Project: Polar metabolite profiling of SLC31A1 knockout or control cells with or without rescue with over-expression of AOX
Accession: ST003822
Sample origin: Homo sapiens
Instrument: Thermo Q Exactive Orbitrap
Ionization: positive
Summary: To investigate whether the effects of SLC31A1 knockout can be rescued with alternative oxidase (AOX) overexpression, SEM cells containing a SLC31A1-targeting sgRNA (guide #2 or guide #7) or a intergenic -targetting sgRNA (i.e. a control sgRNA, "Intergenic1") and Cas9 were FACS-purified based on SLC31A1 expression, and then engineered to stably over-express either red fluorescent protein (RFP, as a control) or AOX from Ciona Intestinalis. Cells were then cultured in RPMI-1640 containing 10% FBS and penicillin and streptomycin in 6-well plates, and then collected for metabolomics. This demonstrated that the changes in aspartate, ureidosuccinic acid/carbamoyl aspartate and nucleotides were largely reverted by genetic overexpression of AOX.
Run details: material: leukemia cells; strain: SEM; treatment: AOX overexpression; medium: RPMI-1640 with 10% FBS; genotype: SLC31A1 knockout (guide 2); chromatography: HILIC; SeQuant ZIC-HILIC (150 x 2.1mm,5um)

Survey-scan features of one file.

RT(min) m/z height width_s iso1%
8.74 333.064 2.6e5 24 -
8.74 523.048 2.5e5 9 -
8.74 312.092 2.2e5 38 -
8.74 264.071 2.1e5 15 -
8.74 284.097 2.0e5 15 -
8.74 315.069 2.0e5 13 -
8.74 314.108 1.8e5 24 -
8.74 258.222 1.7e5 15 -
8.74 108.011 1.6e5 13 -
8.74 84.043 1.1e5 18 -
8.74 633.064 9.6e4 18 -
8.74 377.118 9.3e4 7 -
8.74 273.019 8.7e4 12 -
8.74 202.035 7.8e4 7 -
8.74 409.096 6.7e4 28 -
8.76 399.011 3.6e5 27 26
8.76 501.066 2.8e5 7 -
8.76 773.070 2.5e5 7 -
8.76 285.058 2.0e5 12 -
8.76 611.081 2.0e5 12 -
8.76 306.081 2.0e5 33 -
8.76 307.065 2.0e5 19 -
8.76 264.079 1.9e5 12 -
8.76 146.045 1.4e5 25 -
8.76 350.001 1.4e5 7 -
8.76 562.103 1.4e5 21 -
8.76 127.021 1.3e5 16 -
8.76 626.075 1.0e5 6 -
8.76 286.113 9.1e4 15 -
8.76 366.065 8.9e4 9 -
8.76 359.058 8.8e4 27 -
8.76 173.044 8.5e4 15 -
8.76 302.086 8.5e4 16 -
8.76 393.081 8.2e4 24 -
8.76 305.049 8.0e4 15 -
8.76 273.059 7.8e4 21 -
8.76 127.020 7.2e4 15 -
8.76 115.039 6.9e4 16 -
8.76 201.051 6.8e4 7 -
8.76 225.039 5.8e4 15 -
